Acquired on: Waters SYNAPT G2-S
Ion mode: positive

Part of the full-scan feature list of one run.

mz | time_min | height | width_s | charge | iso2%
837.060 | 0.96 | 1.6e2 | 3 | - | -
701.991 | 0.97 | 1.1e2 | 2 | - | -
473.000 | 0.99 | 1.4e2 | 3 | - | -
466.992 | 0.99 | 1.3e2 | 7 | - | -
487.960 | 1.00 | 2.5e2 | 6 | - | -
709.103 | 1.00 | 1.4e2 | 7 | - | -
82.998 | 1.02 | 2.2e2 | 12 | - | -
914.984 | 1.02 | 1.6e2 | 6 | - | -
877.056 | 1.02 | 1.3e2 | 9 | - | -
508.995 | 1.04 | 2.6e2 | 11 | - | -
330.057 | 1.04 | 1.8e2 | 9 | - | -
119.035 | 1.04 | 1.4e2 | 16 | - | -
314.963 | 1.09 | 3.5e2 | 6 | - | -
899.022 | 1.09 | 2.4e2 | 9 | - | -
487.966 | 1.09 | 2.0e2 | 10 | - | -
133.064 | 1.09 | 1.1e2 | 9 | - | -
233.495 | 1.10 | 1.7e2 | 7 | - | -
170.095 | 1.10 | 1.1e2 | 12 | - | -
137.067 | 1.12 | 1.4e2 | 11 | - | -
493.978 | 1.12 | 1.1e2 | 12 | - | -
156.076 | 1.12 | 8.9e1 | 10 | - | -
110.072 | 1.12 | 8.7e1 | 7 | - | -
768.116 | 1.14 | 2.0e2 | 11 | - | -
330.073 | 1.14 | 1.3e2 | 11 | - | -
122.060 | 1.14 | 1.2e2 | 7 | - | -
877.031 | 1.14 | 1.1e2 | 4 | - | -
159.058 | 1.14 | 1.1e2 | 13 | - | -
305.084 | 1.17 | 2.0e2 | 2 | - | -
245.061 | 1.17 | 1.6e2 | 4 | - | -
102.967 | 1.19 | 9.1e1 | 2 | - | -
195.119 | 1.20 | 9.6e1 | 5 | - | -
158.013 | 1.21 | 1.1e2 | 6 | - | -
163.041 | 1.21 | 7.1e1 | 5 | - | -
132.102 | 1.22 | 1.5e2 | 6 | - | -
493.984 | 1.22 | 9.4e1 | 6 | - | -
261.033 | 1.24 | 1.1e2 | 3 | - | -
281.099 | 1.24 | 8.8e1 | 3 | - | -
170.097 | 1.24 | 8.7e1 | 3 | - | -
452.024 | 1.24 | 7.8e1 | 2 | - | -
183.113 | 1.24 | 3.6e2 | 4 | - | -
170.129 | 1.24 | 1.5e2 | 2 | - | -
517.695 | 1.24 | 8.3e1 | 2 | - | -
111.091 | 1.26 | 2.6e2 | 2 | - | -
164.929 | 1.26 | 9.8e1 | 4 | - | -
140.002 | 1.26 | 2.7e2 | 2 | - | -
413.264 | 1.26 | 4.1e1 | 4 | - | -
429.041 | 1.29 | 2.1e2 | 3 | - | -
122.059 | 1.29 | 1.0e2 | 4 | - | -
99.978 | 1.29 | 7.5e1 | 4 | - | -
125.026 | 1.29 | 1.0e2 | 2 | - | -
149.023 | 1.30 | 2.6e2 | 3 | - | -
101.009 | 1.30 | 1.3e2 | 6 | - | -
170.094 | 1.30 | 9.0e1 | 4 | - | -
150.112 | 1.30 | 3.2e2 | 4 | - | -
305.081 | 1.30 | 1.7e2 | 2 | - | -
366.101 | 1.30 | 1.6e2 | 4 | - | -
197.127 | 1.30 | 1.0e2 | 6 | - | -
126.077 | 1.30 | 9.9e1 | 5 | - | -
768.116 | 1.31 | 2.3e2 | 1 | - | -
154.073 | 1.31 | 5.7e1 | 2 | - | -
366.106 | 1.31 | 2.8e2 | 1 | - | -
429.030 | 1.31 | 2.5e2 | 1 | - | -
308.090 | 1.31 | 9.0e1 | 3 | - | -
429.043 | 1.32 | 2.0e2 | 2 | - | -
384.556 | 1.33 | 1.8e2 | 2 | - | -
759.230 | 1.33 | 1.1e2 | 2 | - | -
171.148 | 1.33 | 2.7e2 | 2 | - | -
170.129 | 1.34 | 1.1e2 | 2 | - | -
261.124 | 1.35 | 8.1e1 | 6 | - | -
381.074 | 1.35 | 3.4e2 | 2 | - | -
177.128 | 1.35 | 1.6e2 | 2 | - | -
83.998 | 1.35 | 1.1e2 | 4 | - | -
256.962 | 1.36 | 2.3e2 | 2 | - | -
161.096 | 1.36 | 1.7e2 | 2 | - | -
768.124 | 1.36 | 1.6e2 | 1 | - | -
471.992 | 1.36 | 2.3e2 | 2 | - | -
384.564 | 1.36 | 1.4e2 | 1 | - | -
121.039 | 1.36 | 1.2e2 | 2 | - | -
210.112 | 1.38 | 6.9e1 | 4 | - | -
82.998 | 1.38 | 3.1e2 | 1 | - | -
163.040 | 1.38 | 1.0e2 | 5 | - | -
768.115 | 1.40 | 2.5e2 | 3 | - | -
197.127 | 1.40 | 1.6e2 | 3 | - | -
142.034 | 1.40 | 1.3e2 | 3 | - | -
125.026 | 1.40 | 1.3e2 | 4 | - | -
170.096 | 1.40 | 1.3e2 | 3 | - | -
256.966 | 1.41 | 1.9e2 | 4 | - | -
111.092 | 1.42 | 3.2e2 | 2 | - | -
170.127 | 1.42 | 1.7e2 | 2 | - | -
128.953 | 1.42 | 2.6e2 | 3 | - | -
139.050 | 1.42 | 1.8e2 | 4 | - | -
161.095 | 1.42 | 1.8e2 | 3 | - | -
175.053 | 1.42 | 1.2e2 | 3 | - | -
164.128 | 1.42 | 1.1e2 | 3 | - | -
219.055 | 1.42 | 1.3e2 | 4 | - | -
240.987 | 1.42 | 1.0e2 | 4 | - | -
140.002 | 1.44 | 2.6e2 | 5 | - | -
403.537 | 1.44 | 1.3e2 | 5 | - | -
159.116 | 1.44 | 8.9e1 | 3 | - | -
256.963 | 1.44 | 2.5e2 | 1 | - | -
769.118 | 1.44 | 8.6e1 | 1 | - | -
183.112 | 1.44 | 3.1e2 | 7 | - | -
430.040 | 1.44 | 8.8e1 | 4 | - | -
136.931 | 1.45 | 1.2e2 | 4 | - | -
214.953 | 1.45 | 8.6e1 | 4 | - | -
384.562 | 1.46 | 3.0e2 | 1 | - | -
170.130 | 1.46 | 1.4e2 | 2 | - | -
150.111 | 1.46 | 1.0e2 | 5 | - | -
293.106 | 1.46 | 6.8e1 | 2 | - | -
157.042 | 1.46 | 2.7e2 | 3 | - | -
70.066 | 1.46 | 1.1e2 | 2 | - | -
768.125 | 1.47 | 1.9e2 | 3 | - | -
126.023 | 1.47 | 1.1e2 | 2 | - | -
105.032 | 1.47 | 7.8e1 | 4 | - | -
99.978 | 1.47 | 9.2e1 | 5 | - | -
182.189 | 1.52 | 1.9e2 | 3 | - | -
149.023 | 1.52 | 2.6e2 | 7 | - | -
121.042 | 1.52 | 8.6e1 | 1 | - | -
429.034 | 1.53 | 2.3e2 | 6 | - | -
126.078 | 1.53 | 1.0e2 | 1 | - | -
125.026 | 1.53 | 9.8e1 | 2 | - | -
161.097 | 1.53 | 7.9e1 | 2 | - | -
99.979 | 1.54 | 1.5e2 | 3 | - | -
240.987 | 1.54 | 9.6e1 | 2 | - | -
126.021 | 1.54 | 1.1e2 | 2 | - | -
164.127 | 1.55 | 1.0e2 | 6 | - | -
161.095 | 1.55 | 2.1e2 | 5 | - | -
197.126 | 1.56 | 1.7e2 | 2 | - | -
170.096 | 1.56 | 1.6e2 | 2 | - | -
195.119 | 1.56 | 1.4e2 | 6 | - | -
465.979 | 1.56 | 1.3e2 | 2 | - | -
82.998 | 1.56 | 3.4e2 | 1 | - | -
256.966 | 1.56 | 2.2e2 | 2 | - | -
450.015 | 1.56 | 1.6e2 | 2 | - | -
125.026 | 1.56 | 1.4e2 | 2 | - | -
262.980 | 1.56 | 9.6e1 | 3 | - | -
301.078 | 1.58 | 9.5e1 | 2 | - | -
179.108 | 1.58 | 9.3e1 | 1 | - | -
126.078 | 1.58 | 8.4e1 | 1 | - | -
456.071 | 1.58 | 1.8e2 | 2 | - | -
139.049 | 1.58 | 1.5e2 | 5 | - | -
198.976 | 1.58 | 7.6e1 | 4 | - | -
456.064 | 1.59 | 2.5e2 | 1 | - | -
102.968 | 1.59 | 1.4e2 | 6 | - | -
219.057 | 1.59 | 1.2e2 | 2 | - | -
256.963 | 1.59 | 3.4e2 | 1 | - | -
197.127 | 1.59 | 1.5e2 | 1 | - | -
128.081 | 1.59 | 5.4e1 | 1 | - | -
159.057 | 1.59 | 2.2e2 | 2 | - | -
210.113 | 1.59 | 1.3e2 | 2 | - | -
240.983 | 1.59 | 1.2e2 | 2 | - | -
410.026 | 1.60 | 2.5e2 | 2 | - | -
121.039 | 1.60 | 1.3e2 | 1 | - | -
187.125 | 1.60 | 1.3e2 | 2 | - | -
150.112 | 1.60 | 2.8e2 | 3 | - | -
508.001 | 1.62 | 3.1e2 | 4 | - | -
429.035 | 1.62 | 1.9e2 | 4 | - | -
171.149 | 1.62 | 1.7e2 | 3 | - | -
126.075 | 1.62 | 9.9e1 | 3 | - | -
161.095 | 1.62 | 1.6e2 | 3 | - | -
183.112 | 1.63 | 2.7e2 | 4 | - | -
385.063 | 1.63 | 2.2e2 | 2 | - | -
177.127 | 1.63 | 1.4e2 | 3 | - | -
172.944 | 1.63 | 1.1e2 | 1 | - | -
140.001 | 1.64 | 3.1e2 | 2 | - | -
385.564 | 1.64 | 1.8e2 | 1 | - | -
142.033 | 1.64 | 1.2e2 | 3 | - | -
385.069 | 1.64 | 1.5e2 | 2 | - | -
200.145 | 1.64 | 9.1e1 | 4 | - | -
256.965 | 1.65 | 3.2e2 | 3 | - | -
122.059 | 1.65 | 1.1e2 | 1 | - | -
262.982 | 1.65 | 8.3e1 | 1 | - | -
197.128 | 1.65 | 2.6e2 | 1 | - | -
256.961 | 1.65 | 2.4e2 | 4 | - | -
790.104 | 1.65 | 1.7e2 | 1 | - | -
769.130 | 1.65 | 1.6e2 | 1 | - | -
187.125 | 1.65 | 1.5e2 | 2 | - | -
125.025 | 1.65 | 1.1e2 | 3 | - | -
126.024 | 1.66 | 2.1e2 | 1 | - | -
105.033 | 1.66 | 9.9e1 | 6 | - | -
429.037 | 1.66 | 2.6e2 | 3 | - | -
790.093 | 1.66 | 1.6e2 | 2 | - | -
769.115 | 1.66 | 1.4e2 | 6 | 1 | -
363.072 | 1.66 | 9.6e1 | 2 | - | -
157.042 | 1.67 | 2.6e2 | 1 | - | -
104.992 | 1.67 | 1.1e2 | 3 | - | -
102.969 | 1.68 | 1.3e2 | 3 | - | -
262.129 | 1.68 | 7.9e1 | 4 | - | -
450.016 | 1.68 | 1.9e2 | 4 | - | -
301.072 | 1.68 | 1.4e2 | 3 | - | -
341.091 | 1.68 | 1.4e2 | 5 | - | -
128.953 | 1.68 | 2.3e2 | 3 | - | -
150.026 | 1.68 | 7.8e1 | 3 | - | -
403.537 | 1.71 | 3.1e2 | 2 | - | -
507.995 | 1.71 | 1.5e2 | 3 | - | -
385.063 | 1.72 | 2.7e2 | 3 | - | -
157.043 | 1.72 | 1.9e2 | 3 | - | -
508.002 | 1.72 | 3.0e2 | 7 | - | -
812.082 | 1.72 | 6.6e1 | 3 | - | -
175.053 | 1.72 | 1.8e2 | 4 | - | -
